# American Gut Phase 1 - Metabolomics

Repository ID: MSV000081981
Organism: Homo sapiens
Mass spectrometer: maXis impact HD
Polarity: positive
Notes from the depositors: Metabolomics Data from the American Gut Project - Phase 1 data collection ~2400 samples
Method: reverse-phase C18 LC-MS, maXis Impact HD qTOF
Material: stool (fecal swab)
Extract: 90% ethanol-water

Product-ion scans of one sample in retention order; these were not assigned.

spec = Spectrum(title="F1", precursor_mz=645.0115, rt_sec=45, data=[
    (572.6909,100),
    (199.0399,97),
    (352.9865,97),
    (323.0773,83),
    (306.3732,72),
    (530.2203,67),
    (413.9971,58),
    (526.7108,56),
    (352.8058,53),
    (479.9471,53),
    (601.8860,53),
    (499.8462,47),
    (538.7915,44)
])

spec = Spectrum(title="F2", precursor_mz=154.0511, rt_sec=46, data=[
    (154.0499,100),
    (114.0352,11),
    (106.9939,9),
    (99.0299,9),
    (140.0364,9),
    (141.0058,8),
    (108.0455,7),
    (136.9303,7),
    (95.0860,6),
    (129.9807,6)
])

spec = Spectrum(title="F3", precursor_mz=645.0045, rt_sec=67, data=[
    (641.5138,100),
    (574.8395,80),
    (488.0680,73),
    (559.2820,73),
    (436.1544,64),
    (80.9480,59),
    (448.9914,59),
    (479.0370,55),
    (594.7078,55),
    (602.0272,55),
    (447.9297,52),
    (409.9441,45),
    (553.1151,45),
    (350.0731,43)
])

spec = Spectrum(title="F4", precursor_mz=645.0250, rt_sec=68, data=[
    (342.8568,100),
    (487.4724,100),
    (355.8757,97),
    (527.2638,94),
    (582.0006,81),
    (449.3871,74),
    (622.0403,74),
    (284.8408,64),
    (614.1534,64),
    (632.9370,64),
    (498.0290,61),
    (559.4113,61),
    (583.0118,55),
    (499.9354,52)
])

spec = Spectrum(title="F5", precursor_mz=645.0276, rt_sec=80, data=[
    (611.7194,100),
    (301.0021,87),
    (403.1993,84),
    (459.0589,84),
    (475.9923,68),
    (194.9268,66),
    (617.9010,66),
    (643.4537,66),
    (421.9084,61),
    (470.0475,61),
    (485.8053,61),
    (344.7875,55),
    (256.9265,53),
    (337.1831,53)
])

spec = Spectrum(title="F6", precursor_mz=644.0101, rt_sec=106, data=[
    (644.0037,100),
    (577.0527,11),
    (424.8686,10),
    (273.0247,10),
    (444.8698,10),
    (208.9639,9),
    (465.8631,9),
    (542.9332,8),
    (390.4447,8),
    (565.1426,8),
    (602.0251,8),
    (392.7370,7),
    (584.4217,7),
    (518.9033,6)
])

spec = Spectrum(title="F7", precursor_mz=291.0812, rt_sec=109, data=[
    (289.0889,100),
    (174.9032,8),
    (232.0941,8),
    (177.0446,7),
    (231.0826,7),
    (230.8842,7),
    (133.0189,6),
    (278.9807,6),
    (218.0656,6),
    (133.0626,6),
    (162.9647,6),
    (160.0403,5),
    (210.0502,5),
    (255.1592,5)
])

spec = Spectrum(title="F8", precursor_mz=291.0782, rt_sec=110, data=[
    (289.0901,100),
    (291.0812,63),
    (207.0583,15),
    (231.0780,13),
    (204.0963,7),
    (279.9407,7),
    (247.0227,6),
    (205.0101,6),
    (208.9049,5),
    (241.0239,5),
    (265.0939,5),
    (230.8860,5),
    (115.9558,4),
    (139.0028,4)
])

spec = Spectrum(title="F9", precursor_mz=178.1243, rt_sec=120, data=[
    (178.1252,100),
    (119.0499,67),
    (131.0001,17),
    (146.0408,10),
    (136.8834,9),
    (97.9909,9),
    (118.9220,9),
    (154.9279,9),
    (122.9793,7),
    (149.0096,7),
    (141.9594,7),
    (128.9823,7),
    (122.0026,7),
    (150.0197,7)
])

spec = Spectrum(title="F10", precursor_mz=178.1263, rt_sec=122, data=[
    (178.1235,100),
    (119.0501,19),
    (139.0530,10),
    (158.9865,8),
    (130.0770,7),
    (149.0112,7),
    (130.9977,5),
    (92.0630,5),
    (136.9623,4)
])

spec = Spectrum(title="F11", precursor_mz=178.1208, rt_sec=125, data=[
    (178.1227,100),
    (119.0485,28),
    (91.0527,12),
    (136.1136,8),
    (174.9824,7),
    (131.0024,7),
    (155.9719,6),
    (118.9130,5),
    (98.9765,5),
    (132.0053,5),
    (169.9401,4)
])

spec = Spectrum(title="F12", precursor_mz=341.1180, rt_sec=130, data=[
    (341.1183,100),
    (177.0473,12),
    (315.0478,10),
    (167.9574,9),
    (282.2075,8),
    (301.1233,7),
    (307.0516,7),
    (202.9964,7),
    (205.9833,6),
    (297.1531,6),
    (235.0310,6),
    (319.0516,6),
    (153.0964,5),
    (270.1396,5)
])

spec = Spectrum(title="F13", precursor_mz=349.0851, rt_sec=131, data=[
    (349.0862,100),
    (293.0692,19),
    (221.0670,18),
    (177.0435,10),
    (159.0326,9),
    (203.0587,9),
    (291.0758,8),
    (206.0817,7),
    (205.0299,6),
    (160.9957,6),
    (115.0104,6),
    (205.0131,5),
    (117.1032,5),
    (259.2140,5)
])

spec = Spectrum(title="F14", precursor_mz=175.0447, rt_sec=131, data=[
    (175.0455,100),
    (146.0412,26),
    (155.0481,22),
    (133.0365,11),
    (133.9265,7),
    (110.0316,6),
    (127.0177,5),
    (156.1059,5),
    (126.0406,5),
    (132.9380,5),
    (159.0259,5),
    (155.9017,4),
    (115.0068,4),
    (151.9324,4)
])

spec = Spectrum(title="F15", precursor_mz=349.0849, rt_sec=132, data=[
    (349.0828,100),
    (291.0728,12),
    (203.0656,12),
    (221.0738,10),
    (177.0492,8),
    (163.0278,7),
    (159.0424,6),
    (292.0777,6),
    (193.9848,5),
    (211.1135,5),
    (187.0281,5),
    (181.1451,5),
    (215.1171,5),
    (288.0885,5)
])

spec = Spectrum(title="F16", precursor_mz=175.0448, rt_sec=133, data=[
    (175.0449,100),
    (146.0416,33),
    (133.0348,16),
    (155.0466,16),
    (115.0093,12),
    (126.0428,5),
    (159.9505,5),
    (166.9890,4),
    (104.0221,4),
    (131.0697,4),
    (151.0289,4),
    (154.9008,4),
    (125.0016,4),
    (167.0254,4)
])

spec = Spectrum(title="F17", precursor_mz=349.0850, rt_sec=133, data=[
    (349.0866,100),
    (221.0725,12),
    (177.0441,10),
    (319.0002,7),
    (247.0834,6),
    (314.0729,6),
    (291.0750,6),
    (301.1528,5),
    (320.0694,5),
    (204.0605,5),
    (254.8438,5),
    (265.0940,4),
    (309.1613,4),
    (282.0778,4)
])

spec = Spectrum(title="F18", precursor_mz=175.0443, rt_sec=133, data=[
    (175.0446,100),
    (146.0417,18),
    (133.0342,13),
    (155.0483,6),
    (124.0307,4),
    (98.0149,3),
    (132.0446,3),
    (114.9701,3),
    (115.0096,3),
    (142.9534,2),
    (143.0404,2),
    (153.0424,2),
    (126.0459,2),
    (135.0750,2)
])

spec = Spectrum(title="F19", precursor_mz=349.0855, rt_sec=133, data=[
    (349.0854,100),
    (291.0759,22),
    (247.0881,13),
    (203.0867,10),
    (347.1523,9),
    (264.0781,8),
    (312.1307,7),
    (195.0457,7),
    (289.0858,7),
    (219.0451,6),
    (171.0292,6),
    (222.0730,6),
    (235.0601,5),
    (311.8524,5)
])

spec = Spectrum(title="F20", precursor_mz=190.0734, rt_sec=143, data=[
    (161.0670,100),
    (139.0526,67),
    (126.0439,38),
    (148.0549,29),
    (146.0401,26),
    (168.0573,24),
    (187.0291,16),
    (175.0292,16),
    (125.0440,14),
    (159.0369,14),
    (117.0368,13),
    (152.0623,13),
    (155.1148,12),
    (132.0294,11)
])

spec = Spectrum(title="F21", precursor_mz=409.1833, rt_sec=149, data=[
    (409.1833,100),
    (407.1858,36),
    (173.1483,5),
    (383.9954,5),
    (319.1398,5),
    (389.2060,4),
    (165.1057,4),
    (165.0770,4),
    (220.9638,4),
    (374.0023,4),
    (227.0979,4),
    (349.1801,4),
    (381.8510,4),
    (404.9574,4)
])

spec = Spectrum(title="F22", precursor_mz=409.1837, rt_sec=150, data=[
    (407.1887,100),
    (349.1830,10),
    (409.1859,7),
    (350.1880,2)
])

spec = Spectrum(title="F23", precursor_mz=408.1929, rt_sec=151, data=[
    (408.1926,100),
    (349.1832,51),
    (350.1870,13)
])

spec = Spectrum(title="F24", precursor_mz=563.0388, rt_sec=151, data=[
    (293.0135,100),
    (294.0164,16),
    (295.0084,13),
    (156.0129,8),
    (271.0335,5),
    (481.2656,4),
    (345.0049,4),
    (326.9820,3),
    (362.9989,3),
    (293.1845,3),
    (162.1056,3),
    (206.2566,3),
    (370.0226,3),
    (525.1130,2)
])

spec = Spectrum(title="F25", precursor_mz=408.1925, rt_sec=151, data=[
    (408.1920,100),
    (349.1833,53),
    (350.1859,10)
])

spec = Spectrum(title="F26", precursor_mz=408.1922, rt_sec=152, data=[
    (408.1919,100),
    (349.1825,54),
    (350.1873,8)
])

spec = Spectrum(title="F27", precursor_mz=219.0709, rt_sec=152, data=[
    (219.0701,100),
    (190.0680,31),
    (139.0528,21),
    (146.0425,19),
    (168.0532,16),
    (126.0462,16),
    (181.0593,12),
    (161.0657,9),
    (148.0576,6),
    (155.0476,6),
    (159.0443,6),
    (133.0310,6),
    (189.0474,6),
    (177.0606,5)
])

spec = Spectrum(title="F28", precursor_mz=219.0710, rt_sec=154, data=[
    (219.0713,100),
    (190.0708,57),
    (146.0420,37),
    (168.0526,25),
    (139.0520,17),
    (126.0463,14),
    (155.0488,14),
    (177.0528,11),
    (207.0644,10),
    (158.8790,8),
    (133.0388,8),
    (153.0339,8),
    (159.0516,8),
    (154.0244,7)
])

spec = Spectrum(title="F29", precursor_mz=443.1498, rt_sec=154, data=[
    (443.1496,100),
    (385.1468,38),
    (423.1560,15),
    (441.1288,11),
    (84.0476,9),
    (159.1114,7),
    (272.0815,7),
    (365.2099,6),
    (92.0670,6),
    (173.0873,6),
    (197.1322,6),
    (339.1630,6),
    (440.2065,6),
    (267.0772,6)
])

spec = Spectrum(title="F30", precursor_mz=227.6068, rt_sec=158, data=[
    (205.0901,100),
    (174.0711,34),
    (183.0711,27),
    (140.1318,22),
    (161.0652,22),
    (189.0465,21),
    (161.9155,15),
    (207.0537,14),
    (89.0598,13),
    (146.0166,13),
    (139.0523,13),
    (204.9610,13),
    (128.9556,12),
    (148.0549,11)
])
